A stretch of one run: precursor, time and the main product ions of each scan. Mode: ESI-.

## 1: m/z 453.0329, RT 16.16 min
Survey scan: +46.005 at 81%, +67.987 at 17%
453.0338 100%
213.0133 45%
143.0102 20%
302.2340 8%
112.9844 7%
259.0350 6%
92.9951 6%
97.1112 6%
247.2582 6%
161.0043 5%

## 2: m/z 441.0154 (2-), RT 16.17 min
441.0168 100%
96.9588 17%
215.6793 10%
302.2365 7%
215.6415 6%
192.6929 6%
221.8257 5%
130.3572 5%
144.9631 5%
149.3904 5%
163.2929 5%
81.8420 5%
112.1494 5%
64.1764 4%
57.9893 4%
108.7250 4%
60.8307 4%
73.7446 4%
74.8879 4%

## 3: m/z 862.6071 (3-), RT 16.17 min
487.3491 100%
435.0208 83%
387.0286 77%
2372.6978 75%

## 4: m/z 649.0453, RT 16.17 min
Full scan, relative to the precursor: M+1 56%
649.0425 100%
217.2065 46%
435.0218 35%
389.4436 19%
65.8857 16%
233.2205 14%

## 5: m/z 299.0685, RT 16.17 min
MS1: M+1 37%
257.0213 100%
299.0680 55%
278.9839 54%
217.2166 9%
213.0140 8%
217.1934 8%
232.9831 8%
238.9928 6%
228.9890 6%
252.7925 6%
215.7647 5%
258.9980 5%
131.8984 5%

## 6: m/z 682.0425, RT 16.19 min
453.0316 100%
682.0372 70%
61.0054 67%
298.7682 43%
351.3880 31%
205.0809 30%
578.0625 30%
656.7373 29%

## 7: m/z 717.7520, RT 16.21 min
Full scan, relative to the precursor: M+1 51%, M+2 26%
61.0147 100%
703.8906 87%
378.4609 74%
140.9473 65%
339.7403 56%

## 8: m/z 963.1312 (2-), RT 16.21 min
210.0172 100%
227.2024 73%
302.1888 58%
705.4785 29%
796.4434 28%
849.0206 28%
225.1847 27%
1860.7349 26%
726.9336 23%
135.4032 23%
153.9629 22%
223.5886 22%
148.9523 21%
580.7897 21%

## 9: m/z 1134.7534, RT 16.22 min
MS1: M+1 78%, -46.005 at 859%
216.0342 100%
384.2668 24%
899.1489 20%
221.8081 20%

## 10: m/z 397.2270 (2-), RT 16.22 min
397.2276 100%
216.0375 41%
96.9588 35%
60.7931 8%
285.0697 7%
60.7962 7%
187.0187 7%
280.7321 7%
191.2951 7%
58.3415 7%
308.9962 7%
82.5970 7%

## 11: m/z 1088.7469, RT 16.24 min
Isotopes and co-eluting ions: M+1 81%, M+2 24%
1088.7412 100%
197.1290 58%
893.6160 34%
508.3518 25%
932.6503 24%
217.9390 24%
155.0819 21%
256.2041 20%
143.1185 19%
186.1245 19%
257.1629 15%
348.3202 14%
737.5228 14%
299.2079 13%
687.4489 12%
232.0223 12%
291.8509 12%
245.0151 11%

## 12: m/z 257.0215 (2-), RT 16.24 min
213.0141 100%
216.9894 23%
61.0114 16%
228.9893 12%
236.9964 9%
92.9945 8%
140.7710 8%
88.0079 7%
72.4860 6%
110.7629 6%
176.2301 6%

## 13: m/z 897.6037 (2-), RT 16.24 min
227.2019 100%
783.4991 37%
302.2341 37%
1157.2806 33%
670.3983 29%
708.7651 24%
293.9966 23%
1363.2405 22%
484.4922 20%
158.9235 20%
242.8621 19%

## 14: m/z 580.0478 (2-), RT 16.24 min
580.0491 100%
214.9204 42%
367.0354 9%
60.9601 7%
57.1659 6%
418.1800 6%
60.9572 6%
150.8011 6%
164.7573 6%
141.8718 6%
52.2782 5%
187.2716 5%
560.2506 5%
184.9514 5%
50.0087 4%
52.1043 4%

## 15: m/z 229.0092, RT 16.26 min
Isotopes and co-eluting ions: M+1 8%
229.0091 100%

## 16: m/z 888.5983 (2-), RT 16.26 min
227.2010 100%
215.3110 65%
215.2850 53%
774.4910 38%
898.5850 31%
685.3627 21%
158.7671 20%
390.9079 19%
138.8070 18%
725.0187 18%
239.6124 18%
152.7052 16%
209.5231 16%

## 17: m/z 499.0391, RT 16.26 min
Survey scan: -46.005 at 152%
453.0335 100%
302.2000 20%
154.9846 17%
236.2575 17%
255.1402 16%
213.0147 15%
62.9201 15%

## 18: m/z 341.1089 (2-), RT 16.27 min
89.0232 100%
59.0128 59%
216.6310 43%
119.0334 43%
101.0233 38%
71.0127 28%
113.0230 23%
179.0553 23%
300.9911 19%
60.7490 19%
280.9829 19%
290.9884 14%
136.0775 11%
254.9861 11%
321.3723 11%
339.1632 10%
239.4176 10%
75.0076 10%
116.9620 10%
315.7774 9%
360.3801 9%
320.9868 9%
66.1035 9%

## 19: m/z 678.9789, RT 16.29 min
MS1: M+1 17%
166.9919 100%
314.9864 17%
678.9774 12%
262.7077 5%
411.9890 4%
167.0692 4%
235.8104 4%

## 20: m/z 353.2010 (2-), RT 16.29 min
353.2009 100%
96.9590 39%
217.2385 11%
266.9879 5%
60.7165 5%
293.1788 4%
332.9789 4%
324.9714 3%
122.9747 3%
111.2570 3%
338.4333 3%
75.4558 3%
51.7438 3%
156.7356 3%
264.9876 3%
119.3690 2%

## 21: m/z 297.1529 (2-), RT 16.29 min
297.1529 100%
183.0119 10%
256.9844 7%
276.9906 6%
228.9885 3%
248.9967 3%
256.0260 3%
217.2502 2%
183.1383 2%
253.2525 2%
135.8829 2%
119.7018 2%
60.7167 2%
182.6631 2%
52.7957 2%
119.0549 2%
102.6382 2%
217.2152 2%

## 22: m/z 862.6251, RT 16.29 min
216.8931 100%
213.0141 28%
143.9986 25%
131.9034 24%

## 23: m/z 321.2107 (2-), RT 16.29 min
321.2106 100%
96.9590 46%
216.8858 11%
254.9867 8%
300.9893 6%
60.7333 4%
252.9882 4%
280.9850 4%
61.5318 3%
240.9897 3%
296.9495 3%
154.4695 2%
51.6926 2%
61.5354 2%
73.1008 2%
126.4213 2%
72.3132 2%

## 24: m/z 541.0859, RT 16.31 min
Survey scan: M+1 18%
497.0958 100%
213.0138 73%
195.0233 9%
257.0046 8%
92.0869 3%
351.3886 3%
94.9358 3%
57.0670 2%

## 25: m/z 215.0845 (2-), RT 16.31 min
194.9871 100%
166.9917 59%
61.0065 28%
195.0052 26%
128.9944 25%
116.9946 19%
125.8719 19%
175.0002 16%
182.8583 15%
135.0901 13%
97.0046 13%
60.4034 13%
127.0759 13%
71.2185 12%
85.7466 12%
69.3429 12%

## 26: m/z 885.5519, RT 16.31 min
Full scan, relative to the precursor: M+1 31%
703.2314 100%
283.2663 97%
806.4945 81%
154.8081 80%

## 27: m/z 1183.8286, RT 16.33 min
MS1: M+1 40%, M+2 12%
302.2433 100%
713.2822 91%
916.8485 83%
757.6693 73%
713.4181 67%
108.1324 65%
286.9701 63%
708.9585 59%
525.0602 57%
121.8369 56%

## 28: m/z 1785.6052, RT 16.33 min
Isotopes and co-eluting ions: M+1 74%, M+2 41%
539.4485 100%
957.1650 39%
557.4448 38%
850.3525 32%
279.6194 32%
353.8412 31%

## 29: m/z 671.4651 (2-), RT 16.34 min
61.0033 100%
255.2333 86%
58.6694 52%
67.6301 46%
91.7416 38%
57.0870 36%

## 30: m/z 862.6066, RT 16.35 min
215.5785 100%
213.0135 42%
60.8436 33%
255.5439 23%
68.3073 22%
104.8885 21%
246.6791 21%
76.4142 20%
151.5647 19%
67.6043 19%
186.5990 19%
61.3672 18%

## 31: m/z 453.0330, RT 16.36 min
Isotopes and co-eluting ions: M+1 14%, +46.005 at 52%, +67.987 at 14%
453.0345 100%
213.0142 48%
143.0106 23%
61.0062 12%
302.2404 7%
92.9946 7%
86.9878 6%
126.9312 5%

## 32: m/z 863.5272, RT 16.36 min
213.0134 100%
150.8862 42%
141.8411 41%
584.9454 37%
632.5582 37%

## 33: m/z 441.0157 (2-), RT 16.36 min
441.0165 100%
96.9588 18%
302.1885 13%
61.0097 13%
112.2741 6%
64.4612 6%
76.1023 5%
396.5692 5%
52.2058 5%
75.2539 5%
88.3726 5%

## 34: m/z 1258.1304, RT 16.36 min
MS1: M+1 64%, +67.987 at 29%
302.2363 100%
707.0905 47%
478.7386 40%
152.0453 33%
579.8589 32%
462.0874 31%
90.0821 30%

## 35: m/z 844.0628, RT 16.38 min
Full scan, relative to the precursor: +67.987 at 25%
669.1110 100%
126.0238 99%
778.6671 96%
230.9840 79%
89.9070 78%
552.8885 75%
76.9556 70%

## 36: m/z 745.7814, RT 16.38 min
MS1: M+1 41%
61.0026 100%
745.7766 47%
701.9637 43%
287.0276 42%
97.0185 41%
580.2568 38%
571.2333 36%
262.8289 36%
520.0633 35%
201.9863 35%
484.9594 33%
238.7894 32%

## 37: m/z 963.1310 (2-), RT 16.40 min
210.0164 100%
227.2010 94%
216.6960 91%
849.0171 38%
967.2205 30%
302.1950 28%
556.7504 25%
1571.4146 24%

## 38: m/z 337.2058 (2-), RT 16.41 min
337.2055 100%
96.9591 29%
316.9789 21%
266.9849 10%
217.2026 9%
276.9887 7%
296.9944 7%
217.2280 7%
60.7167 5%
75.6409 4%
82.4611 3%
95.3260 3%
52.7763 3%

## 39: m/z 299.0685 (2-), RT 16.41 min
257.0213 100%
299.0682 53%
278.9841 49%
61.0083 10%
213.0142 9%
232.9845 8%
259.0005 7%
166.9919 7%
253.2527 6%
105.6466 5%
157.8485 5%
92.3875 5%
173.1235 4%
77.6813 4%
59.9057 4%

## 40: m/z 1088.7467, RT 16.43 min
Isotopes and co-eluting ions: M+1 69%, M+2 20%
197.1289 100%
155.0819 75%
217.9603 61%
186.1248 60%
893.6237 56%
1088.7368 55%
217.9354 54%
256.2020 46%
143.1177 43%
397.2413 28%
257.1607 27%
378.2754 27%
809.9738 27%

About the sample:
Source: Mus musculus
MS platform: Thermo Q Exactive HF-X Orbitrap
Method: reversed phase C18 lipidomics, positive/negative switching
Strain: C57BL/6J
Material: liver
Genotype: p53 K316P mutant
Extract: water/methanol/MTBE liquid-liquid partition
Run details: experimental factor(s): p53 K316P m/m
Data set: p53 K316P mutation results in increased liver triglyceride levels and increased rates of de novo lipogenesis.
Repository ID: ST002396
